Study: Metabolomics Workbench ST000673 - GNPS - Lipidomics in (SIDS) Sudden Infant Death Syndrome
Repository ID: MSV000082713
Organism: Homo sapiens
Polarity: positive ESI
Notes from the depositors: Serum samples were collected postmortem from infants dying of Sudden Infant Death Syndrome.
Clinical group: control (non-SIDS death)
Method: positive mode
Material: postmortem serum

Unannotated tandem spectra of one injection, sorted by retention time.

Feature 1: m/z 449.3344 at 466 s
59.062	82
350.342	8
366.194	3
410.289	2
410.309	2
419.293	3
419.313	24
419.810	4
428.818	3
449.335	100

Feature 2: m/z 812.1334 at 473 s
184.072	100
631.619	16
750.573	9
751.584	9
776.587	16
787.668	40
788.666	39
793.673	38
794.670	18
809.645	56

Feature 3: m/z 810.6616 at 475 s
184.073	64
264.268	17
612.609	10
626.585	8
627.586	54
630.615	40
750.573	10
751.577	100
792.668	83

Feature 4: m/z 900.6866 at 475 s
184.073	16
813.684	43
842.626	1
842.653	2
897.807	1
900.677	100

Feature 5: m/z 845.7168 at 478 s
184.073	18
787.589	4
787.665	100
845.716	19

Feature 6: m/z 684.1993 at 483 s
207.033	2
221.083	5
267.002	3
281.051	5
295.105	2
341.016	15
355.068	12
400.976	2
429.085	24
684.199	100

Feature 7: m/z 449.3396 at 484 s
59.063	53
149.023	3
237.149	5
410.327	5
419.340	21
449.342	100

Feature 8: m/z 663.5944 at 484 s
269.226	11
270.228	10
287.238	17
288.239	16
341.304	99
342.306	100
361.270	17
362.278	18
628.536	64
646.547	81

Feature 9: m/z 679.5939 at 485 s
59.063	20
379.293	5
381.304	5
382.303	6
383.331	19
578.577	3
581.519	2
602.514	2
619.160	3
679.592	100

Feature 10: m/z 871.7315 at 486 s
184.073	17
811.660	3
813.613	3
813.682	100
871.733	16

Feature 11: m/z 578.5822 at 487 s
83.086	1
266.281	27
284.289	3
284.301	1
312.324	10
533.476	2
560.573	26
561.497	1
561.519	1
578.586	100

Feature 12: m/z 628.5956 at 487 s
250.248	4
262.252	18
264.270	12
329.287	5
411.345	24
439.379	10
593.541	8
610.575	4
610.610	4
628.599	100

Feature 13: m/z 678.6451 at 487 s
59.063	11
379.282	27
381.298	17
383.316	16
461.363	15
580.540	26
601.514	11
618.185	29
661.517	12
678.653	100

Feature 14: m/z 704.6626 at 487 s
59.063	10
184.073	31
185.073	5
264.270	3
318.211	1
335.223	2
369.356	2
370.348	4
628.607	6
704.661	100

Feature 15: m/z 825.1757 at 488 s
184.072	100
185.076	6
652.597	8
776.588	16
777.594	12
811.663	9
812.659	11
813.685	52
814.680	44
815.690	7

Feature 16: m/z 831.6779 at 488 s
59.064	2
184.074	9
650.635	3
651.645	17
668.649	6
669.654	45
813.665	5
815.687	2
827.707	3
831.689	100

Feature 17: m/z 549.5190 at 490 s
107.049	12
149.059	27
150.061	10
167.070	17
168.073	5
419.352	23
420.355	64
475.415	16
476.416	100
532.477	17

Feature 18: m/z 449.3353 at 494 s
59.064	66
84.084	2
350.345	2
419.326	4
420.323	3
449.336	100

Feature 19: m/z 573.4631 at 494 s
59.064	20
370.362	8
573.465	100

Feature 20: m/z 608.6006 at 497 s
236.235	33
250.250	10
254.244	6
264.271	11
534.517	17
560.579	5
572.573	13
590.583	100
590.635	4
608.594	39

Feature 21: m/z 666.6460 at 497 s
59.064	3
282.276	4
311.290	7
343.316	2
370.351	2
551.497	4
631.556	15
648.620	22
649.569	3
666.640	100

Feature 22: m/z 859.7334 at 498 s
184.073	18
783.686	2
786.584	3
801.681	100
859.728	33

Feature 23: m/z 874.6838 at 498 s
184.073	76
577.447	16
629.472	8
691.588	9
787.601	44
787.660	23
801.685	16
815.584	29
816.647	100
816.716	16

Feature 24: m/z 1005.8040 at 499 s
280.260	9
282.278	40
308.295	29
583.497	12
609.524	24
611.528	8
748.520	18
823.662	7
988.766	100
1005.814	24

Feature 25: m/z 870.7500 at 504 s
184.072	19
783.565	8
794.688	21
810.624	6
810.663	8
812.613	29
812.674	7
814.620	7
852.731	6
870.745	100

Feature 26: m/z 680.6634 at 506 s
59.064	15
381.299	5
383.314	11
463.379	9
491.409	6
519.442	5
604.602	4
607.390	4
663.452	14
680.664	100

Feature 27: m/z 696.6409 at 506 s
74.097	13
264.266	7
265.277	6
369.352	28
579.548	5
581.539	100
605.599	37
623.620	12
679.430	6
696.635	52

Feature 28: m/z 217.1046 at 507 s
98.976	20
116.143	3
118.088	5
157.131	15
173.078	16
175.982	6
175.993	7
199.170	2
200.093	24
217.104	100

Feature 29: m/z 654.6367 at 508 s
286.277	2
355.284	3
381.305	3
437.363	6
465.394	2
467.417	3
549.486	3
619.554	4
636.628	14
654.631	100

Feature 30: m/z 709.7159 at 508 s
59.063	2
88.113	24
236.243	2
264.269	7
586.581	3
604.597	20
622.608	9
632.618	7
664.472	2
709.710	100

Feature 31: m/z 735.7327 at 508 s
88.112	19
184.073	9
185.076	2
264.272	4
612.619	2
617.177	2
618.181	2
630.618	19
648.621	7
735.728	100

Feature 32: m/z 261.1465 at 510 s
98.976	100
99.979	31
141.009	17
158.998	49
159.034	38
159.999	58
201.060	20
220.056	13
226.152	17
226.182	13

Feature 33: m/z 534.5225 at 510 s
252.268	4
264.266	42
270.271	1
270.285	1
282.279	7
294.279	3
483.811	1
516.510	13
517.402	3
534.524	100

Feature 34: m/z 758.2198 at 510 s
147.064	1
184.073	8
221.085	3
281.049	15
341.016	7
355.070	4
415.038	5
429.087	7
503.105	13
758.217	100

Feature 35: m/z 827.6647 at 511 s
184.073	100
185.074	6
655.615	9
778.606	13
779.610	19
780.619	8
809.699	12
815.695	46
816.697	72
817.704	32

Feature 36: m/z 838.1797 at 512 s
654.613	73
655.614	48
778.604	100
779.608	98
838.178	19

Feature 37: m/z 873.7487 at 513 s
184.073	15
786.600	3
815.697	100
873.749	17

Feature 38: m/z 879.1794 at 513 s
125.001	6
184.073	100
185.075	10
186.075	6
654.624	6
778.598	8
837.679	36
838.689	22
839.700	8
879.179	41

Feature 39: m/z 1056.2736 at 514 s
281.049	3
341.014	4
355.069	11
371.102	15
429.089	7
445.120	13
503.103	2
519.144	2
837.685	1
1056.269	100

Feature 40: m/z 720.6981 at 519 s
59.063	8
184.072	13
317.212	3
335.222	4
369.349	29
579.533	35
605.557	4
661.537	3
703.564	8
720.695	100

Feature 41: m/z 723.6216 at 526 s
59.063	13
369.345	1
369.355	2
370.353	5
608.563	1
608.586	1
624.630	2
663.457	2
706.503	6
723.619	100

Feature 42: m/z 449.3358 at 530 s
57.071	2
59.063	70
59.087	3
366.188	2
366.214	2
368.319	2
419.341	5
428.838	9
431.156	2
449.336	100

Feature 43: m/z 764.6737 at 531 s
74.099	12
88.114	11
100.114	6
184.073	10
579.534	50
617.169	16
623.513	8
659.649	7
677.677	5
764.676	100

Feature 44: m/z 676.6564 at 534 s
252.267	2
264.268	23
282.278	4
292.300	12
616.175	12
617.174	2
640.636	11
658.646	100
676.653	56

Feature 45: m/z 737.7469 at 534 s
88.114	41
264.268	7
282.281	1
614.621	3
632.633	34
650.642	14
737.747	100

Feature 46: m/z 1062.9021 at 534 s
413.264	11
672.625	100
1045.835	4
1062.897	58

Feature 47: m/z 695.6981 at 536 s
88.114	6
264.268	8
580.535	100
608.637	5
614.626	5
632.629	37
633.632	2
650.643	14
660.602	10

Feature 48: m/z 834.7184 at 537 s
184.073	28
535.432	24
537.448	12
561.453	11
589.481	14
617.519	16
651.521	13
775.521	12
817.690	26
834.711	100

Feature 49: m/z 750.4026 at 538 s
88.113	4
616.179	2
617.175	10
709.378	100
750.405	15

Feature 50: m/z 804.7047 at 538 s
88.113	17
184.074	3
413.265	4
414.272	5
493.424	5
545.453	4
601.512	3
621.478	4
745.472	5
804.699	100

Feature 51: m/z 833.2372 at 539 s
184.072	4
221.084	3
281.049	5
282.050	3
355.070	11
356.070	10
429.088	2
650.527	3
774.510	2
833.236	100

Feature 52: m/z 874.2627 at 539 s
184.074	19
691.589	4
786.597	30
787.602	100
787.663	9
815.578	16
815.598	5
815.647	3
816.705	9
874.263	46

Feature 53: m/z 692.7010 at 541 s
59.063	12
347.181	7
348.180	7
403.236	4
404.250	4
577.517	13
632.177	5
657.656	4
674.674	5
692.702	100

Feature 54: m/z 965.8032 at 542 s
184.072	14
878.695	97
930.753	6
965.792	100

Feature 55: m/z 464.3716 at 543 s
74.098	69
88.114	8
102.126	3
149.021	4
341.014	3
343.009	4
429.372	4
447.111	9
447.340	3
464.372	100

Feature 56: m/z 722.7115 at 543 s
59.063	8
423.349	5
425.363	14
505.422	8
561.492	6
607.566	9
689.570	5
704.685	13
705.491	4
722.708	100

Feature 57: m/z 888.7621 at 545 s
571.469	7
575.498	7
577.516	8
591.484	7
597.482	8
601.520	8
787.602	9
853.723	100
871.728	9
888.758	70

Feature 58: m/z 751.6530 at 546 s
59.063	14
88.113	4
264.268	1
628.646	1
646.641	3
646.671	1
652.661	2
664.656	2
751.653	100

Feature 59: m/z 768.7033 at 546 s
74.098	5
88.117	2
100.113	2
102.127	18
184.074	12
369.359	2
495.442	4
627.528	9
686.640	5
768.696	100

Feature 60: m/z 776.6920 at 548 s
88.077	1
88.112	20
184.072	2
369.343	1
591.355	2
716.452	2
776.682	100

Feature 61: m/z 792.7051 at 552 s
74.098	14
100.112	2
184.072	4
337.239	2
369.345	2
696.599	3
732.555	4
756.606	6
775.594	2
792.701	100

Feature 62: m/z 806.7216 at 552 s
88.077	1
88.113	32
184.073	5
519.433	2
547.470	7
575.503	10
603.528	2
702.599	4
747.489	1
806.717	100

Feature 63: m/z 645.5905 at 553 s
71.091	8
98.986	10
133.087	13
281.187	28
459.267	53
460.277	47
463.392	32
628.453	9
640.633	75
645.593	100

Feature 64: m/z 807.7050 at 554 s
88.112	14
184.071	10
496.435	5
548.473	8
575.500	6
576.504	17
604.539	6
703.603	15
747.539	5
807.707	100

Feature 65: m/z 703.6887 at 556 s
184.073	62
481.426	6
503.399	5
685.565	5
703.683	100

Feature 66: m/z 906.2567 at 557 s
184.074	4
221.084	3
281.051	4
295.104	1
341.017	5
355.070	12
429.088	18
503.106	2
889.235	1
906.256	100

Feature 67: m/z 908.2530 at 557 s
281.052	2
341.018	2
355.069	6
356.070	3
357.068	4
429.088	7
430.089	4
431.087	6
597.483	3
908.255	100

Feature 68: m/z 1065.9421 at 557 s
149.021	18
310.319	16
391.283	100
640.624	53
640.663	16
675.672	35
767.635	32
783.564	43
1048.872	30
1065.927	45

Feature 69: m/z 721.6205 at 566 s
59.064	3
184.073	3
439.376	8
451.217	4
467.410	4
521.454	14
580.534	8
606.553	3
717.604	2
721.620	100

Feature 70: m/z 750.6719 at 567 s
88.113	13
451.382	6
493.422	5
507.439	4
509.456	5
521.455	4
533.458	4
549.486	7
563.501	5
750.664	100

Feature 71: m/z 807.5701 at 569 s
59.064	7
184.073	15
185.077	3
624.502	5
624.570	3
720.588	6
748.506	6
748.549	3
789.755	3
807.561	100

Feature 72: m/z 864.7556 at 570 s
519.439	100
543.440	94
545.455	12
551.501	13
565.481	19
567.438	31
591.496	38
623.500	27
647.499	37
847.680	53

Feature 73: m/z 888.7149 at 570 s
575.503	55
577.517	46
589.481	49
591.496	24
601.523	22
603.532	23
615.499	63
787.605	34
853.719	12
871.731	100

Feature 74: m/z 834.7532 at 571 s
88.076	1
88.113	57
547.470	2
549.484	1
575.500	14
603.529	7
834.747	100

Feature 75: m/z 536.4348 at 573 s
121.104	6
145.100	7
159.115	5
183.112	5
197.132	6
269.217	5
281.046	6
444.374	21
467.363	6
536.439	100

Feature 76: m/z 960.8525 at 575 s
88.113	10
613.480	7
615.487	5
625.521	11
647.501	6
649.515	100
873.710	4
925.779	5
943.730	22
960.845	90

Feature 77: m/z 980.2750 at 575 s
221.084	3
281.051	7
291.232	2
341.018	3
355.070	7
429.088	12
503.105	9
655.492	2
963.723	26
980.275	100

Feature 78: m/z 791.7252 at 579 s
494.427	42
495.439	62
496.442	100
517.422	36
518.427	70
546.457	39
550.490	33
574.488	94
576.505	33
774.666	47

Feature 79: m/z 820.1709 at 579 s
515.709	24
520.434	50
521.446	100
522.448	69
523.457	24
600.507	26
601.504	67
602.512	70
802.683	75
820.178	88

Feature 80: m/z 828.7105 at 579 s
184.072	3
507.439	15
531.437	3
543.435	3
599.496	3
601.513	2
611.506	3
810.766	12
811.676	5
828.701	100

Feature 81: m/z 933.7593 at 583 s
59.065	2
184.074	1
745.630	3
846.707	1
848.678	21
851.654	1
873.587	2
873.689	2
884.723	1
933.753	100

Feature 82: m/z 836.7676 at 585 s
88.114	58
549.486	4
577.516	24
836.762	100

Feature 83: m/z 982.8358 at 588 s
88.114	6
798.660	3
881.716	3
897.694	14
900.701	20
924.684	3
924.731	3
965.722	7
965.777	2
982.835	100

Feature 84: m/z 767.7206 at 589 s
467.408	52
468.412	100
493.423	33
494.428	61
496.443	37
521.456	21
522.459	65
549.486	20
550.489	82
578.520	43

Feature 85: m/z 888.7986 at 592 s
88.114	47
575.502	6
577.518	9
589.479	1
601.517	14
603.533	6
787.596	1
871.735	3
885.950	1
888.793	100

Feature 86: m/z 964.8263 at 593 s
88.113	12
575.498	1
601.519	1
603.530	1
615.495	1
651.530	1
653.546	12
665.514	1
947.767	2
964.822	100

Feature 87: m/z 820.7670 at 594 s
520.443	73
521.449	99
522.459	89
523.463	98
547.463	49
574.489	42
575.494	58
602.521	60
603.524	100
803.701	58

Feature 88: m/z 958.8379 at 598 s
88.113	5
623.508	6
630.615	4
637.518	6
659.557	7
873.691	3
876.704	100
900.711	9
926.781	4
941.806	5

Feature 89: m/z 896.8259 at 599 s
261.221	5
263.237	8
337.273	7
550.492	4
597.484	40
599.499	100
601.513	39
625.516	4
861.729	11
879.738	99

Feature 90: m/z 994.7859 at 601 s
88.114	4
116.144	100
429.373	79
445.370	18
647.505	4
649.522	22
673.517	4
794.724	5
907.733	10
977.653	4

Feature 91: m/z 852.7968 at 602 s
74.098	4
75.102	1
101.109	1
102.090	1
102.128	28
184.074	1
577.511	1
801.636	1
817.670	1
852.795	100

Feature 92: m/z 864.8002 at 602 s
88.113	55
577.517	13
605.550	3
864.793	100

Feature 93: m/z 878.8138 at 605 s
74.099	4
75.103	1
88.114	2
102.129	20
184.074	3
563.533	1
577.519	2
579.541	1
605.556	1
878.809	100

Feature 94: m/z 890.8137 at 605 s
88.114	49
575.500	2
577.518	12
603.534	8
605.547	1
873.745	1
890.811	100

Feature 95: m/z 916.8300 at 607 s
88.114	49
601.513	2
603.533	11
605.548	2
899.766	1
913.895	1
916.825	100

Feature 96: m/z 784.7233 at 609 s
184.072	19
496.441	9
510.461	13
511.462	13
525.478	10
538.492	8
539.492	10
566.522	8
567.523	11
784.723	100

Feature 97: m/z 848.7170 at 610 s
548.473	56
549.479	81
550.489	83
551.493	94
574.488	76
575.492	100
576.504	41
577.507	52
603.523	58
831.730	49

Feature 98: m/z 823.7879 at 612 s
522.455	25
523.471	85
524.475	99
549.485	63
550.491	100
552.505	20
577.520	19
578.522	78
580.521	25
582.545	21

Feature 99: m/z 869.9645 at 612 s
88.113	2
184.062	2
184.071	13
250.251	10
572.583	4
768.564	7
782.563	100
852.801	12

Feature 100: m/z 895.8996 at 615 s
88.114	45
89.116	15
116.145	100
550.490	16
598.580	16
808.574	27
808.602	16
860.695	20
878.733	15
878.801	17

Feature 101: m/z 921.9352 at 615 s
116.143	100
117.147	13
575.500	23
576.507	25
577.522	26
600.505	17
623.501	14
624.505	15
834.614	20
839.709	16

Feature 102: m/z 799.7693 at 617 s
497.448	34
498.447	27
524.472	55
525.477	100
526.480	83
552.506	23
553.506	53
554.511	46
581.539	26
582.542	31

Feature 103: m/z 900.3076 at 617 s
577.516	49
578.520	100
579.524	50
600.504	35
601.511	27
626.520	31
627.522	19
882.761	22
883.762	34
900.307	18

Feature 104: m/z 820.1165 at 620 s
184.068	37
520.459	35
520.528	59
521.446	47
521.463	73
523.482	100
547.457	63
575.512	89
603.533	66
802.774	77

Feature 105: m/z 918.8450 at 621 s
88.114	17
612.885	8
613.891	100
614.895	63
615.897	4
918.843	48

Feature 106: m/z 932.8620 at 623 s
74.099	4
88.114	3
102.129	16
587.532	1
603.534	1
648.493	1
650.529	1
651.519	1
915.794	1
932.852	100

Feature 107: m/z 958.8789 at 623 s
74.099	1
100.114	1
102.129	38
958.872	100

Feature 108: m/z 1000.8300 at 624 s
102.093	4
102.129	13
116.144	29
117.148	8
651.532	3
653.545	11
655.561	5
679.565	3
983.796	6
1000.825	100

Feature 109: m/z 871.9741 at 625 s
184.075	15
250.252	18
572.569	100
574.518	28
598.487	18
598.579	19
598.598	11
784.556	36
784.594	37
854.838	13

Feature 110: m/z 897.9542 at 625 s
551.497	52
573.489	32
575.500	99
576.499	38
577.515	90
598.587	37
601.516	100
603.533	27
810.592	89
880.747	45

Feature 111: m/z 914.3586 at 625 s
608.856	9
609.864	88
610.871	100
611.876	77
612.883	43
613.889	18
614.892	2

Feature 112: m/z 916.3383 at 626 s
610.870	6
611.877	53
612.883	49
613.889	20
614.889	3
916.334	100

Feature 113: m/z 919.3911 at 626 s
612.881	5
613.889	57
614.892	100
615.896	7

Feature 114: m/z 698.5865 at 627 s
95.084	3
369.335	5
369.367	5
370.346	10
410.303	7
422.318	4
584.531	9
614.501	4
638.165	17
698.593	100

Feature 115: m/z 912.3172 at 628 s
565.517	23
591.533	65
607.852	15
608.855	20
609.870	19
610.870	13
613.516	17
625.517	18
895.765	14
912.310	100

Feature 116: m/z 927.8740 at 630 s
577.516	34
578.520	65
603.532	42
604.536	79
626.521	22
627.531	44
628.536	90
653.547	25
654.551	60
910.789	100

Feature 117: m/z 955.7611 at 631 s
603.531	10
604.531	21
605.540	33
606.538	15
654.550	30
655.556	43
656.555	37
657.562	11
938.815	80
955.754	100

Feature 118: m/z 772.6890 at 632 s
83.087	1
100.083	3
100.113	34
184.074	18
343.191	23
344.191	13
369.356	1
772.697	100
